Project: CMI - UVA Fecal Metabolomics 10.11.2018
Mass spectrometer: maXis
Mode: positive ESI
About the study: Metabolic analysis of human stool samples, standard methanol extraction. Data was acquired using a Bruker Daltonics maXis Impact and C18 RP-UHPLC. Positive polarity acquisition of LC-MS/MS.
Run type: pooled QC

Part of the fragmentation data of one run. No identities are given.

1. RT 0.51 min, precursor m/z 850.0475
164.9643   35
183.9505   35
210.9184   48
212.9160   33
225.9303   74
227.9307   46
245.9356   107
246.9209   62
248.9211   40
250.9128   38
276.9685   31
299.9240   33
319.9346   63
339.9434   41
359.9418   35
543.9650   77
563.9764   39
655.9846   63
675.9830   96
807.9987   1000
809.0019   151
850.0439   68

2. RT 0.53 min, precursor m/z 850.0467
153.9860   39
175.9889   68
185.9519   28
227.9273   85
228.9147   59
232.9252   30
243.9402   37
245.9426   63
248.9175   62
319.9338   57
431.9453   33
451.9570   28
543.9498   70
563.9740   67
655.9719   60
675.9781   151
676.9794   29
694.0012   29
807.7098   27
808.0026   1000
809.0043   245
850.0589   83

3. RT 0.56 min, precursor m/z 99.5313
80.9709   461
81.0698   692
83.0141   423
90.9257   500
96.9674   1000
97.0303   711

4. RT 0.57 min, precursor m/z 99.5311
77.9959   378
80.0342   610
83.0848   512
88.0231   1000

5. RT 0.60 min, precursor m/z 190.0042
84.9591   1000
95.0835   66
99.0050   66
100.9535   72
102.9727   77
128.9530   79
132.9875   66
134.9694   83
137.0394   64
143.0523   81
144.0001   70
144.9594   115
148.9763   74
149.0490   68
152.9554   89
162.0079   240
162.9695   251
165.9775   85
167.0041   62
174.1113   100
177.0068   70
180.9846   85

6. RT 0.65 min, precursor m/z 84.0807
84.0445   728
84.0816   1000

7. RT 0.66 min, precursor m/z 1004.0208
82.9172   72
84.0818   565
86.0946   228
88.1092   89
211.0941   76
227.9601   85
236.9567   67
368.9211   65
494.7898   59
520.1899   72
523.7916   80
559.5986   78
637.9695   63
642.3813   76
790.9948   76
834.8251   87
881.9164   89
922.0030   313
924.0630   98
943.9929   1000
945.0113   328
946.0158   67

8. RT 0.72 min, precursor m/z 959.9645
208.0282   211
248.9117   201
299.9407   153
319.9249   158
331.9740   172
353.9158   163
357.9182   148
370.9394   206
406.8980   148
433.9487   282
442.8368   153
449.9144   263
515.3481   167
582.0596   163
679.8397   182
696.9399   182
777.7861   158
817.8615   234
825.9664   431
922.0051   421
955.9746   230
957.9858   1000

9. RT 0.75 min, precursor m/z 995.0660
170.9924   70
229.9200   107
236.9645   50
247.9333   115
251.9335   54
268.9365   54
289.9449   46
299.9215   46
321.9252   51
340.9285   46
342.9277   73
439.9079   60
552.0218   52
563.9627   45
746.6297   45
789.9907   55
791.7104   55
921.8692   52
922.0149   1000
923.0168   239
924.0101   115
926.6554   45

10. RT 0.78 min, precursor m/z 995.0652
167.9404   140
167.9632   83
175.9888   91
185.9552   91
218.8125   87
229.9291   138
248.1677   65
250.9100   105
256.9674   136
319.9377   73
321.9344   132
340.9439   75
361.9497   65
453.9452   118
454.9431   77
677.9719   116
789.9939   136
811.9689   67
921.8176   71
922.0128   1000
923.0126   264
923.9460   65

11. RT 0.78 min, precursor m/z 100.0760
82.0665   68
83.0856   84
88.0209   155
97.0135   103
97.0259   190
100.0740   1000

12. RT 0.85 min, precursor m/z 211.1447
86.0953   92
94.0416   88
94.9467   77
105.0327   90
125.9868   87
126.9973   206
131.9561   98
144.9631   98
144.9963   113
146.9995   167
148.9774   77
154.0731   81
157.9746   77
163.9422   138
171.0184   108
178.9785   102
183.1446   87
184.1358   87
193.0479   85
194.0034   79
205.0505   75
211.1464   1000

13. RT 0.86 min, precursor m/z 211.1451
84.9591   385
98.0591   118
100.9872   73
108.9857   65
114.0887   65
115.9422   73
126.0417   63
126.0780   73
126.9943   69
128.9836   71
140.9582   63
144.9610   130
153.1299   81
154.0776   81
162.0085   168
166.9898   67
183.1505   75
185.0248   142
194.0817   71
195.1371   99
206.9671   71
211.1460   1000

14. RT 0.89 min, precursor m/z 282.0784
95.0857   277
107.0872   169
117.9660   142
128.0597   142
145.9601   162
164.9164   139
165.1687   108
182.0573   865
194.0549   108
207.2113   112
210.0908   128
211.0981   98
211.1498   132
219.2143   128
222.0532   122
223.0942   122
238.0861   672
238.8143   112
239.8887   118
252.9895   287
254.9962   122
282.0801   1000

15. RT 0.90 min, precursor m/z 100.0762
88.0208   104
100.0760   1000

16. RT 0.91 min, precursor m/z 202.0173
84.9594   338
97.9678   182
100.9310   305
100.9950   166
113.9646   324
115.9780   132
118.9447   629
123.0829   159
129.9554   142
130.9767   129
131.9747   202
136.9558   907
141.9576   566
142.9609   238
143.0654   132
154.9477   136
154.9626   202
155.9803   149
159.9684   1000
165.0079   149
173.9596   146
189.9794   142

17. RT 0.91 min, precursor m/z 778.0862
161.9865   117
223.9380   113
234.9654   160
235.9773   113
236.9518   110
241.9415   117
297.9357   138
303.8361   124
314.9345   174
317.9349   124
356.9451   131
390.9220   113
390.9750   124
434.9297   128
449.9514   113
509.9965   113
561.6215   113
572.8512   110
634.8480   110
694.0032   1000
694.9967   227
736.0400   188

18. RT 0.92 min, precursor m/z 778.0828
164.9546   110
216.9761   96
244.9249   93
246.9241   87
276.9739   84
307.9723   81
339.9313   93
428.8465   93
431.9797   90
449.9625   110
541.9698   90
546.7616   81
564.9457   99
581.0040   113
596.1805   90
604.0439   78
610.8980   102
649.0978   108
693.8332   137
693.9972   1000
695.0184   84
736.0409   172

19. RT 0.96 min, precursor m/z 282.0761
80.9491   169
85.0299   164
111.1208   133
118.9466   156
134.9769   147
137.1315   302
143.9321   142
149.1376   129
180.0841   173
182.0569   436
187.9695   178
194.0585   173
204.8877   182
210.0893   458
211.9388   182
212.0676   164
216.0329   178
226.0163   182
238.0861   409
239.0988   218
265.2557   280
282.0799   1000

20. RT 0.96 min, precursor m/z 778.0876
220.8767   104
240.8496   119
243.9436   308
246.9205   113
259.9443   88
271.1586   156
306.8947   104
327.9789   113
335.8386   110
347.7131   128
382.9640   110
410.2328   91
429.9467   189
430.9518   94
456.3090   101
469.9531   98
552.2687   91
673.8521   101
693.9029   140
693.9969   1000
694.9987   152
736.0417   283

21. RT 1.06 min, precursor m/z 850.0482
134.9904   32
175.9892   31
193.9628   24
212.9171   57
227.9256   49
228.9097   56
243.9422   40
244.9243   33
245.9411   100
246.9242   27
248.9244   47
299.9266   40
319.9325   35
339.9545   33
358.9585   25
471.9598   24
675.9824   88
676.9793   35
693.9820   30
808.0015   1000
809.0144   106
850.0482   122

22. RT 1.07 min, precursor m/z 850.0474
175.9877   62
185.9494   56
212.9143   56
215.9695   36
225.9323   46
227.9266   45
228.9110   35
236.9639   45
245.9321   96
246.9239   61
299.9308   61
339.9389   36
451.9510   58
523.9517   45
543.9523   56
655.9801   62
675.9858   179
693.9829   48
695.9772   35
808.0009   1000
808.9983   159
850.0403   68

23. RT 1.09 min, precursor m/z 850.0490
149.9517   47
165.9426   66
167.9381   60
175.9906   60
210.9197   37
212.9170   36
226.9169   40
227.9241   35
228.9107   48
232.9235   43
243.9400   38
245.9359   130
246.9176   58
247.9300   74
297.9278   49
369.0247   33
563.9637   78
655.9760   41
675.9869   74
807.9991   1000
809.0012   254
850.0464   47

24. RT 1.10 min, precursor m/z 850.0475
175.9910   48
210.9236   35
212.9161   43
227.9270   52
228.9120   49
236.9589   70
245.9382   131
246.9225   108
248.9231   33
256.9627   31
277.9261   33
299.9246   57
320.9322   36
409.9408   37
523.9588   44
543.9565   49
563.9784   53
675.9827   211
676.9833   32
807.9999   1000
808.9953   155
850.0397   79

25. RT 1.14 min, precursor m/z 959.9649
84.0245   150
164.9571   218
191.9634   141
212.9180   150
229.9234   186
238.9585   136
245.9339   200
269.9532   141
304.9265   168
307.9734   146
319.1037   191
353.9155   146
424.8490   186
443.8960   155
565.9531   155
685.2838   146
691.9633   173
713.9667   386
825.9905   150
921.9426   173
922.0059   905
957.9886   1000

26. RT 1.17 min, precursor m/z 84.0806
84.0444   1000
84.0814   703

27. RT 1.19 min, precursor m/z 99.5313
82.0639   193
83.0874   455
88.0227   1000
94.9276   68
97.0292   523

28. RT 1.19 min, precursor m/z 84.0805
83.0616   191
84.0447   1000
84.0848   404

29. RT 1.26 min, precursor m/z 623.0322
186.9640   292
204.9738   233
210.9210   272
227.9284   324
228.9121   224
229.9228   173
241.9416   244
243.9427   304
245.9380   774
246.9230   295
247.9291   221
267.9409   221
274.9316   171
287.9494   221
289.9396   208
331.9500   246
393.9652   288
413.9804   253
475.9943   221
539.9958   256
558.0198   228
623.0335   1000

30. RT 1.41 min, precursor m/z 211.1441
86.0968   91
95.0461   132
101.0045   151
127.0844   66
127.9605   142
140.1388   120
143.9634   73
146.9192   85
146.9942   117
149.9613   63
166.1585   110
167.1397   126
175.1521   91
192.9785   57
193.0070   82
194.1154   63
194.9312   66
195.1373   139
211.1480   1000

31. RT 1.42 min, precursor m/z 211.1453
84.9589   149
86.0964   108
98.0576   141
99.0050   152
101.0267   197
114.0941   115
125.9888   93
126.9983   78
140.9675   119
142.0284   119
142.9776   104
149.0969   149
157.9733   171
164.9692   86
167.1574   89
167.9794   115
171.0338   134
177.1278   123
183.0191   89
183.1503   134
192.9361   104
211.1430   1000

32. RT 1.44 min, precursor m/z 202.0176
84.9606   521
97.9727   250
112.9568   233
113.9625   199
114.9363   203
114.9660   203
118.9444   708
123.0810   174
131.9742   186
134.9886   208
136.9556   589
141.9607   1000
153.0901   182
154.9343   191
154.9633   263
159.9688   937
160.0163   203
160.9735   322
161.0034   377
177.9803   309
179.0286   259
179.9815   212

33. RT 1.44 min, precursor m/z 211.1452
79.0535   141
87.1003   137
95.0517   110
95.0849   122
99.0032   141
101.0590   103
102.9694   152
123.9631   133
135.0022   145
137.9731   179
140.1461   145
144.9636   278
154.0596   137
154.0751   122
166.9892   129
167.0090   148
183.0202   106
183.1459   300
185.1695   137
193.0080   141
195.0048   118
211.1438   1000

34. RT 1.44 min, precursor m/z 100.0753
86.1001   56
100.0757   1000

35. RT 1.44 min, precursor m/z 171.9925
80.9440   38
84.9594   1000
90.9027   49
97.0632   88
109.1027   146
111.0809   60
125.9841   146
127.9607   73
131.0773   99
131.9299   99
135.0178   71
143.9941   135
153.0059   88
153.0693   55
153.1254   82
159.0728   88

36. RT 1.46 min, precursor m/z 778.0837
167.9376   118
225.9323   92
241.9518   51
245.9397   85
248.9242   56
253.9345   67
288.9315   55
297.9310   53
347.9958   49
389.1354   63
400.8753   56
409.9206   70
439.9706   86
440.0101   67
449.9353   65
546.9260   63
610.0121   60
693.9895   1000
694.9907   63
736.0480   217
737.0538   81
778.0907   60

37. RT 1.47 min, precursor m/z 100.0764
97.0329   136
100.0761   1000

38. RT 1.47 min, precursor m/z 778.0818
92.0323   124
162.9610   246
210.9228   151
225.9328   145
226.9153   95
244.9112   95
247.9307   109
302.7996   104
329.9929   115
390.8763   127
429.9492   124
449.9613   186
518.0177   95
541.9532   157
580.0002   107
589.8011   118
611.7714   95
693.9210   127
693.9931   1000
694.9957   231
735.9410   112
736.0522   361

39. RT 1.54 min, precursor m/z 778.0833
148.9682   171
156.1045   185
214.9787   153
215.9748   148
225.9318   296
243.9384   333
245.9387   171
260.9065   227
294.9725   213
301.9515   194
306.8100   157
319.9260   148
357.9466   208
469.9553   255
506.8666   227
512.9113   148
586.6777   162
636.7409   157
692.8262   171
693.9835   1000
694.9935   199
736.0368   417

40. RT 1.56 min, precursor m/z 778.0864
155.0046   150
171.9928   194
175.9886   119
179.9546   119
180.0191   119
227.8264   176
272.9482   137
288.0099   145
317.9142   163
359.0738   181
393.0888   154
438.7198   163
511.7887   119
541.9545   163
693.9956   1000
694.9884   137
695.9905   141
736.0272   683
736.0923   132
742.7775   119
751.5504   115
778.0792   207

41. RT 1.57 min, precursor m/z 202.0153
84.9589   715
86.0950   168
88.9349   327
97.9679   243
99.9470   159
102.9756   224
105.0340   164
113.9653   308
118.9414   538
125.9859   351
131.9785   252
136.9545   308
142.9859   173
143.9986   187
147.0168   252
154.9634   290
155.1053   168
159.9707   1000
161.9724   168
176.9727   154
177.9802   238
181.1282   215

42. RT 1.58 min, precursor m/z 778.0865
149.9719   121
185.9466   121
208.9253   105
225.9337   183
317.9183   99
323.9918   96
337.9466   115
388.9703   99
420.9639   99
450.8904   99
487.8657   146
494.7902   118
548.7999   130
561.9698   189
578.6367   99
684.7333   115
693.9852   1000
694.9996   198
696.0014   99
736.0413   529
737.0529   170
738.0306   183

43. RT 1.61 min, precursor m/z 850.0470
175.9862   24
212.9155   60
225.9318   29
227.9268   87
228.9122   23
237.9683   25
243.9408   29
245.9371   100
246.9230   44
247.9326   26
248.9196   25
299.9248   45
348.9756   32
409.9507   33
411.9436   44
655.9760   38
675.9818   68
676.9789   24
807.7620   28
807.9988   1000
809.0002   237
850.0479   121

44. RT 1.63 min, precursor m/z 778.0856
173.9879   98
191.0810   98
226.9132   101
235.9906   110
246.9178   101
260.0301   155
280.9340   89
390.1913   95
409.9531   101
429.9503   116
440.0013   137
449.9566   92
520.7396   107
559.0457   98
561.9717   101
592.6953   119
640.7029   143
693.9493   143
693.9926   1000
694.9880   158
736.0543   214
738.0657   101

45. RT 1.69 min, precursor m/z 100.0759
84.0893   84
88.0238   296
97.0278   151
100.0743   1000

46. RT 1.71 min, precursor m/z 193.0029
84.9605   1000
88.9453   136
95.0097   153
99.0037   136
100.9675   195
100.9876   292
107.0873   153
110.9751   182
117.9617   144
118.9455   178
123.0117   174
132.9923   148
141.9441   165
146.9946   496
148.0738   153
148.1010   144
151.0209   182
153.0136   182
165.0031   208
174.9954   250
183.0188   542
193.0049   915

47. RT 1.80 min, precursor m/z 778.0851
215.9749   102
233.9828   148
235.9846   114
241.9380   102
244.9238   108
245.9333   235
295.9368   69
312.9916   108
317.9365   75
331.3377   163
418.8106   90
427.9448   84
449.9738   111
517.0694   78
541.9709   81
561.9603   84
581.9800   120
693.9866   1000
694.9807   114
733.9573   75
736.0265   404
752.6198   90

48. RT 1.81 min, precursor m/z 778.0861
155.9833   96
215.9684   107
223.9290   153
226.9170   93
243.9371   135
269.9364   117
285.0119   110
297.9284   164
300.0674   125
325.8435   135
390.3279   110
397.9697   110
471.0309   128
561.9781   295
644.9474   100
693.8655   128
693.9940   1000
694.9933   203
736.0370   473
737.0245   153
738.9160   125
756.8740   182

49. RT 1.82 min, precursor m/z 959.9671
128.9512   57
135.0021   60
222.9574   79
234.9138   54
248.9168   67
259.9267   60
347.9899   65
357.9068   124
395.9413   76
432.9434   65
436.9451   52
454.9239   70
474.9125   64
724.1258   79
727.8002   57
742.9451   54
753.6841   54
799.2706   62
825.9810   55
830.9733   59
922.0159   149
957.9899   1000

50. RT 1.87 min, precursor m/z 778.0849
134.0015   73
170.9900   86
205.9299   111
212.9148   94
243.9393   170
299.0206   84
358.8758   81
368.8881   94
380.9976   84
387.9966   73
426.2165   97
429.9537   81
441.0077   92
469.9286   113
541.9467   94
561.9828   73
610.9693   84
616.8564   92
693.9940   1000
712.9517   94
736.0224   191
737.0433   94

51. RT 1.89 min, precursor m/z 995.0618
165.9435   43
195.0768   47
212.9164   48
214.9482   48
227.9268   61
245.9376   41
246.9193   41
247.9301   153
250.9113   44
251.1350   44
297.8804   45
327.0087   44
327.9767   43
467.4454   43
677.9720   61
691.4076   50
744.7733   43
847.8693   45
890.7744   50
922.0090   1000
923.0076   255
924.0532   63

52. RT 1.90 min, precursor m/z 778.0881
164.9552   110
171.0156   124
207.9270   120
215.9709   141
225.9219   107
243.9386   251
245.9381   161
248.9178   144
275.8133   124
297.9228   137
315.9489   154
357.9471   154
396.4426   141
449.9620   164
463.0746   154
620.6372   141
640.8532   110
693.9886   1000
694.9868   177
696.9788   120
736.0503   385
736.9811   207

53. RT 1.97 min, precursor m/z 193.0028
84.9590   561
88.9542   157
100.9911   157
125.0057   206
128.9904   157
133.0637   99
134.0480   188
134.9453   220
135.0485   161
147.0048   220
149.0144   108
150.0143   278
157.0075   170
162.9735   161
164.0158   121
164.9588   197
164.9808   188
174.9947   273
175.0294   121
183.0215   381
186.9379   112
192.9994   1000

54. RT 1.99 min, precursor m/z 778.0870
83.0206   181
139.9812   173
153.0008   152
180.9786   156
224.9165   152
226.9920   139
230.9521   169
246.9184   139
267.0140   135
275.9222   181
296.8422   186
299.9349   165
429.9771   173
432.9537   215
449.9512   169
472.8088   143
581.9633   219
624.9169   156
693.9970   1000
694.9989   359
695.9966   207
736.0388   759

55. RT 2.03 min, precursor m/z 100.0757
97.9906   21
100.0755   1000

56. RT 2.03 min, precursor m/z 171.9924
81.0690   67
84.9604   1000
86.0666   62
88.9515   185
90.9020   67
97.0936   81
102.9696   137
109.0893   81
109.1041   123
111.0809   127
116.9303   72
125.9885   93
130.9833   67
131.0543   86
137.0663   113
142.9818   88
145.0182   67
145.1168   100
148.9771   79
155.0699   72
155.1101   93
167.0275   104

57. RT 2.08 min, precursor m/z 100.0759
79.0179   132
100.0760   1000

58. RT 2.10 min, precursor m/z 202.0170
84.9584   230
90.9479   313
97.9668   290
98.0630   120
105.9555   133
109.0652   117
113.9416   120
113.9631   287
118.9446   437
119.9422   103
121.0666   113
136.9542   113
144.0983   123
149.9842   127
154.9565   203
156.1748   107
159.9679   1000
160.9635   113
177.9846   143
178.0152   113
181.0334   123
182.9886   107

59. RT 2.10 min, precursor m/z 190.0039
84.9587   1000
114.9521   41
118.9459   65
120.9808   97
123.0125   71
125.9846   248
126.0276   133
126.9831   71
128.9880   71
129.0904   89
130.9680   183
136.9471   32
144.9577   112
145.0123   89
150.0121   130
155.1097   94
156.0405   150
162.9702   94
165.9689   121
173.0864   112
179.0269   112
181.0411   221

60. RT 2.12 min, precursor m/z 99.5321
79.0202   411
82.0638   226
85.0232   234
88.0023   339
97.0284   1000

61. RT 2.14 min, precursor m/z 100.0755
90.9494   90
100.0750   1000

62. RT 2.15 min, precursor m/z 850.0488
134.9916   32
164.9597   46
175.9828   35
218.9490   41
227.9256   52
228.9122   65
235.9743   32
243.9429   40
245.9397   147
247.9267   31
299.9275   49
328.9662   36
340.9278   36
359.9481   41
369.8653   33
480.0058   41
543.9530   40
583.9836   44
675.9814   239
808.0019   1000
809.0034   154
850.0398   94

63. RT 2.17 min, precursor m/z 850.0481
175.9907   33
212.9182   36
226.9122   31
227.9251   59
228.9080   84
229.9201   27
236.9544   35
243.9400   27
245.9385   52
246.9230   43
247.9348   45
248.9170   38
299.9234   31
359.9514   28
429.9504   29
471.9604   46
563.9751   51
583.9752   57
675.9772   261
808.0010   1000
809.0058   179
850.0532   79
